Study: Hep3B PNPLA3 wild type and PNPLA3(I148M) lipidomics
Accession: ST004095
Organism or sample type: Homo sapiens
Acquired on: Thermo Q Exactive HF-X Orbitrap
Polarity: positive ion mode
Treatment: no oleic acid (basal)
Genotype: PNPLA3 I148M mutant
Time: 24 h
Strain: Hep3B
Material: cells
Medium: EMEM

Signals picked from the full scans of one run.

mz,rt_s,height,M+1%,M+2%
701.6189,429,2.8e7,50,-
884.5434,450,8.9e6,54,17
752.5221,511,3.0e7,47,13
778.5377,522,5.5e7,49,-
736.4906,529,2.3e7,47,13
838.5586,536,2.8e7,54,16
339.2891,536,1.4e7,22,3
385.2733,536,1.1e7,26,4
675.5432,537,8.8e7,41,10
678.5063,551,3.6e8,41,10
700.4883,551,2.8e7,42,-
701.5588,553,1.9e8,43,10
723.5407,553,1.7e7,40,10
736.4907,555,2.5e7,42,12
804.5531,558,6.9e7,48,14
766.5374,558,1.3e7,46,14
854.5687,558,9.4e6,62,22
726.5039,561,3.5e7,41,-
704.5220,564,5.1e8,42,11
900.5591,565,1.3e7,57,21
623.5027,565,1.1e7,45,11
762.5061,566,8.0e7,47,13
792.5533,566,1.1e7,53,18
754.5375,569,1.2e8,49,12
662.4751,570,8.5e6,41,9
733.5467,573,9.1e6,-,-
752.5194,574,2.6e7,47,-
808.5116,576,3.1e7,51,18
712.4907,578,1.8e7,45,11
780.5532,580,1.9e8,51,15
830.5691,580,1.3e7,51,-
730.5377,580,4.3e8,45,12
688.4909,580,3.1e7,40,12
802.5351,580,1.0e7,54,-
834.5273,583,2.1e7,63,19
728.5223,583,1.1e7,45,-
876.5589,586,6.5e7,50,15
599.5029,586,6.3e7,43,10
859.5324,587,2.3e7,50,14
689.5588,588,1.7e8,43,11
738.5061,588,1.1e8,48,13
856.5846,589,1.1e7,-,-
902.5747,590,1.0e8,-,-
625.5186,590,8.4e7,46,11
885.5481,590,3.4e7,56,-
904.5810,590,1.6e7,26,5
903.5780,593,5.4e7,-,-
756.5532,595,2.1e8,47,12
764.5205,595,9.5e6,40,-
792.5531,596,1.2e7,47,-
784.5116,598,2.7e7,47,14
734.4961,598,2.5e7,42,-
778.5351,598,1.1e7,50,-
549.4872,598,9.0e6,41,8
692.5220,600,1.0e8,44,11
714.5057,602,3.3e7,43,14
818.5686,605,9.5e6,60,15
750.5072,605,8.7e6,47,-
810.5272,606,1.9e7,52,16
780.5533,607,1.0e9,49,14
802.5349,607,3.6e7,49,-
1560.1001,607,1.1e7,90,47
760.5125,610,1.6e7,46,14
718.5377,611,1.6e8,43,11
1024.6773,611,2.3e7,64,23
776.5214,613,1.2e7,47,-
828.5508,613,1.1e7,54,-
806.5688,614,3.2e8,51,15
597.4873,616,1.4e7,40,10
738.5064,617,2.5e8,47,13
768.5537,620,2.8e7,46,-
878.5744,622,1.1e7,50,15
764.5220,623,3.2e8,47,13
623.5027,623,1.4e7,45,-
601.5185,623,1.2e7,42,12
313.2733,623,9.6e6,-,-
902.5747,627,1.5e7,52,-
625.5188,627,1.2e7,47,-
685.6238,628,4.4e7,51,14
667.6131,628,8.8e6,50,12
339.2891,629,5.3e7,25,3
792.5747,629,4.0e7,46,99
775.5476,629,1.5e7,46,14
904.5893,629,1.2e7,53,18
702.5068,629,1.0e7,-,-
627.5341,630,1.1e7,41,9
665.6552,630,9.7e6,50,12
744.5534,630,1.0e8,45,12
786.5279,634,1.5e7,52,18
752.5214,635,2.6e7,46,-
741.5258,635,9.4e6,29,13
725.5564,636,3.4e7,41,-
703.6319,636,1.1e7,-,-
1406.1417,638,1.5e7,89,45
703.5745,638,1.4e9,44,11
570.5469,640,4.7e7,41,8
759.5877,640,3.3e7,47,12
685.6241,641,2.0e7,57,-
770.5691,642,3.5e7,50,14
1509.1359,642,1.0e7,93,41
812.5433,642,9.0e6,55,14
518.4932,642,8.9e6,39,-
806.5691,644,9.2e8,51,15
1612.1306,644,1.1e7,110,62
828.5508,645,3.0e7,54,15
1512.0995,646,3.0e7,93,57
1412.0683,647,6.9e7,86,38
1538.1152,647,1.3e7,82,49
706.5379,649,1.7e9,43,10
832.5846,649,1.9e8,52,16
738.6464,649,9.0e7,48,12
728.5198,649,8.7e7,46,-
369.3513,650,1.7e7,31,-
1438.0839,653,4.9e7,87,42
754.5355,654,5.2e7,43,-
1470.0528,654,1.3e7,90,-
764.5219,655,5.2e8,50,13
1496.0685,655,5.1e7,97,52
729.5899,655,4.0e7,45,11
623.5027,655,2.1e7,42,13
700.5728,655,1.8e7,50,10
1528.0361,655,1.7e7,79,44
1554.0531,655,9.4e6,79,47
726.7908,658,1.1e7,-,-
738.3844,658,1.1e7,-,-
732.5533,659,3.4e9,44,12
1464.0994,659,1.2e8,87,41
790.5375,660,3.0e8,51,14
1522.0842,660,3.4e7,99,61
732.6145,661,2.0e7,-,-
649.5192,661,9.9e6,-,-
1490.1153,664,3.9e7,88,47
928.5910,664,1.1e7,86,-
651.5353,664,1.1e7,32,-
1540.1308,666,2.2e7,-,-
782.5688,667,1.2e9,50,14
1514.1150,667,4.0e7,93,59
1564.1301,667,1.2e7,95,80
577.5193,668,1.2e7,42,-
1541.1342,669,2.4e7,-,-
1422.0521,670,1.1e7,85,45
690.5064,671,1.4e8,45,10
880.5898,671,1.7e7,51,16
549.4871,671,1.6e7,44,-
603.5342,672,1.9e7,41,15
1448.0675,673,1.1e7,97,38
808.5843,674,4.4e8,51,15
836.5429,675,1.2e8,52,17
716.5221,676,1.9e8,45,12
705.5900,677,5.4e7,43,10
1472.0680,678,1.5e7,87,69
575.5028,678,1.3e7,44,-
740.5220,679,6.0e8,47,12
1480.0368,679,2.0e7,98,66
1456.0368,679,1.3e7,89,42
599.5030,680,3.9e7,38,10
1498.0838,680,2.4e7,84,53
1506.0524,680,2.4e7,90,49
762.5277,682,3.4e7,52,-
1517.1355,682,1.9e7,48,-
1524.1001,683,2.3e7,87,48
758.5691,684,1.2e9,48,14
766.5373,685,6.6e8,48,13
904.5903,685,2.0e8,55,17
627.5343,685,1.6e8,51,11
887.5638,685,7.1e7,51,16
1653.0956,685,2.3e7,103,53
1532.0686,685,2.0e7,92,51
625.5187,686,3.3e7,39,-
577.5187,686,3.1e7,-,-
1542.1463,687,1.1e7,100,48
1550.1152,687,8.8e6,99,44
578.5221,688,1.3e7,-,-
784.5844,691,6.0e8,48,14
792.5524,691,6.5e7,54,17
780.5509,691,1.4e7,-,-
716.5221,694,2.0e8,45,10
663.4532,694,2.1e7,37,9
717.5879,694,1.9e7,45,13
575.5029,694,1.5e7,39,-
806.5669,694,1.5e7,-,-
770.5693,694,1.2e7,61,-
680.4795,694,9.4e6,50,-
1500.0988,694,9.2e6,94,40
812.5430,698,1.2e8,46,15
742.5377,699,3.2e8,46,11
601.5185,699,1.9e7,44,-
820.5847,699,1.0e7,61,-
796.5843,700,1.7e7,54,17
748.5273,701,1.7e7,47,16
720.5534,702,2.3e8,44,11
838.5584,702,4.7e7,51,15
753.6128,707,8.7e8,45,12
752.6065,707,5.5e7,-,-
778.5375,707,1.7e7,57,-
775.5944,707,1.4e7,46,-
804.5529,707,8.5e6,45,-
754.5363,707,1.5e7,49,-
834.5999,708,4.4e7,50,-
788.5431,710,2.1e7,54,-
746.5690,712,5.8e8,47,12
808.5842,712,1.2e8,52,-
711.5656,714,1.9e7,43,13
772.5845,720,2.4e8,48,13
810.5996,720,2.2e8,49,14
742.5376,720,9.6e7,46,12
792.5527,720,3.9e7,49,-
704.5219,720,3.5e7,43,-
625.5187,720,1.1e7,51,-
766.5377,720,2.6e8,49,-
906.6057,720,2.3e7,52,16
629.5498,720,2.1e7,44,12
768.5521,724,1.6e8,43,13
822.6001,725,1.7e7,52,20
730.5378,726,6.4e7,45,-
796.5843,726,3.2e7,51,-
724.5273,727,8.9e6,51,11
520.5086,730,8.0e7,38,7
538.5190,730,6.5e7,35,8
780.5528,730,3.1e7,49,-
754.5376,731,8.2e7,47,-
560.5009,731,2.2e7,38,7
1098.0128,731,1.1e7,66,30
750.5431,732,1.4e7,51,10
814.5587,735,5.8e7,46,13
838.5585,735,1.3e7,49,21
701.6186,739,1.4e7,51,14
798.6000,740,4.8e7,50,-
832.5822,743,8.7e6,49,-
794.6058,744,1.5e7,49,9
860.6157,745,4.0e7,57,-
731.6059,746,1.5e8,46,12
756.5518,746,2.1e7,40,-
834.6001,747,1.2e8,54,-
836.6148,747,9.5e7,49,13
734.5690,749,1.6e9,46,12
1468.1306,749,2.7e7,87,42
742.5375,749,1.3e7,-,-
1494.1461,751,6.1e7,97,44
862.6294,751,1.1e7,55,16
906.6053,753,8.5e6,59,20
764.5961,754,1.4e7,13,-
818.5686,754,1.4e7,62,-
1520.1620,755,1.2e8,90,47
760.6482,755,1.8e7,-,-
754.4889,755,1.2e7,-,-
766.7555,755,1.1e7,-,-
760.5846,757,3.2e9,48,13
1552.1307,757,2.1e7,108,48
792.5529,758,1.8e8,52,16
1546.1778,761,4.4e7,93,45
692.5221,761,1.0e7,42,12
786.6002,764,1.0e9,49,13
1572.1932,764,1.0e7,-,-
840.5744,764,1.0e7,60,15
808.5822,766,9.9e6,-,-
1573.1972,767,8.8e6,55,27
820.5847,767,1.1e7,56,23
577.5187,768,2.7e7,45,10
1478.1153,768,2.0e7,90,40
718.5378,769,3.5e8,44,11
757.6214,769,1.2e7,-,-
1436.0678,769,8.7e6,82,39
1504.1310,770,2.3e7,93,52
1462.0843,770,1.8e7,83,38
1530.1441,773,1.2e7,93,48
744.5535,773,5.4e8,48,12
836.6157,773,5.8e7,49,16
603.5342,773,3.4e7,42,-
1488.0993,773,1.9e7,80,54
810.6001,777,2.8e8,50,-
1512.1001,778,1.4e7,97,53
983.8742,779,3.0e7,75,26
1554.1468,779,1.1e7,89,48
768.5534,782,1.3e9,48,13
1536.0998,782,9.1e7,100,51
627.5343,782,6.1e7,47,11
1528.1312,782,1.3e7,97,-
790.5618,786,3.7e7,45,15
794.5684,787,1.0e8,50,14
749.5882,787,3.6e7,26,5
812.6152,790,1.3e8,49,14
748.5850,790,7.5e7,-,-
603.5341,795,1.5e7,37,-
744.5534,796,2.2e8,48,13
808.5823,800,2.3e7,48,-
758.2215,801,9.7e6,-,-
631.5656,802,1.6e7,42,12
908.6217,802,1.6e7,54,16
776.5589,805,1.3e7,54,18
756.5532,805,1.1e7,48,-
563.4645,809,1.0e7,38,8
589.4799,815,1.5e7,43,9
718.5739,816,1.5e7,43,-
634.5402,816,1.2e7,47,9
584.5246,816,1.2e7,42,10
639.4955,816,1.0e7,42,11
820.5839,816,1.0e7,49,-
774.6005,817,1.7e8,48,13
758.5692,817,2.9e7,45,-
660.5559,817,1.8e7,47,12
800.6159,818,9.0e7,51,13
665.5112,818,1.1e7,45,11
794.5689,819,3.0e7,48,-
610.5402,819,1.3e7,42,9
615.4956,819,1.2e7,45,-
770.5693,821,1.4e8,49,14
838.6313,821,4.2e7,-,-
732.5534,821,4.2e7,45,-
744.5899,822,1.6e7,43,-
839.6348,824,2.2e7,33,-
796.5829,824,2.1e7,49,-
822.5974,825,8.9e6,48,-
834.5978,825,8.7e6,50,-
752.5587,830,1.6e7,46,11
782.5685,833,2.2e7,48,-
588.5324,834,1.1e7,38,9
548.5400,835,1.5e7,36,9
566.5505,835,1.3e7,40,10
615.4956,836,1.0e7,44,10
641.5112,839,8.5e6,47,10
720.5896,840,1.2e7,43,12
746.6052,841,3.5e7,48,9
796.5846,847,5.5e7,49,14
770.5693,851,9.5e7,49,-
785.6529,855,4.8e7,49,14
759.6371,857,5.6e7,46,11
822.5994,860,3.4e7,55,16
784.5832,861,1.4e7,46,-
836.6135,861,1.4e7,55,-
864.6471,861,9.5e6,-,-
720.5534,862,1.5e7,42,12
762.6002,863,2.9e8,46,13
814.6313,863,2.8e8,52,15
772.5845,863,1.0e8,48,-
811.6679,864,1.2e8,54,-
788.6158,867,6.8e8,49,14
813.6738,867,1.8e7,-,-
1534.1778,868,9.6e6,94,52
746.5689,869,3.3e8,47,13
605.5497,869,2.3e7,43,9
768.5512,869,9.5e6,48,-
1492.1307,869,9.2e6,97,55
822.5994,872,2.8e7,54,17
1150.7818,875,8.7e6,66,33
810.5977,876,3.6e7,47,-
832.2398,876,1.7e7,78,64
785.6528,881,5.8e7,47,15
796.5843,882,2.9e7,51,-
838.6309,887,9.6e6,50,-
840.6465,889,1.2e7,54,-
1134.7871,898,1.5e7,69,26
772.5848,903,3.7e7,47,-
799.6684,905,4.4e7,51,14
804.5901,906,9.2e6,54,16
633.4852,907,8.7e6,-,-
591.4956,908,1.7e7,38,9
551.5031,908,1.6e7,40,8
313.2734,909,5.0e7,24,3
586.5402,909,2.8e7,42,9
1186.0179,909,1.3e7,85,34
612.5559,910,7.7e7,41,9
577.5187,910,2.9e7,40,9
1108.7713,910,1.4e7,64,27
339.2891,911,4.4e7,22,2
617.5112,911,3.0e7,44,-
1212.0335,911,1.1e7,90,35
638.5715,913,5.4e7,46,10
643.5268,913,1.9e7,47,-
603.5344,913,1.3e7,40,10
798.6001,916,9.2e6,48,15
662.5715,917,6.2e7,48,11
667.5269,917,3.8e7,47,11
683.5007,917,1.4e7,43,15
341.3048,917,1.1e7,22,-
645.5453,917,8.9e6,44,9
773.6536,920,1.4e7,52,14
802.6320,920,1.1e7,49,14
780.5899,929,1.0e7,53,12
906.2591,935,1.3e7,88,78
800.6719,937,9.9e6,35,11
668.5946,941,3.1e7,45,10
799.6687,941,1.9e7,-,-
690.6503,941,1.0e7,43,12
646.6130,942,4.9e7,48,11
628.6024,942,3.8e7,48,14
810.6815,943,3.0e7,52,19
792.6708,943,9.0e6,54,16
832.6623,943,1.0e7,60,16
813.6840,945,4.1e8,53,15
835.6656,946,3.8e7,52,14
774.6006,950,2.4e7,46,15
800.6160,951,1.2e7,47,-
620.5972,952,2.0e7,43,11
602.5866,952,1.7e7,45,-
642.5790,952,1.2e7,48,12
784.6657,955,2.3e7,53,15
850.6305,958,1.5e7,55,20
816.6474,959,3.4e7,51,15
842.6628,961,2.3e7,54,18
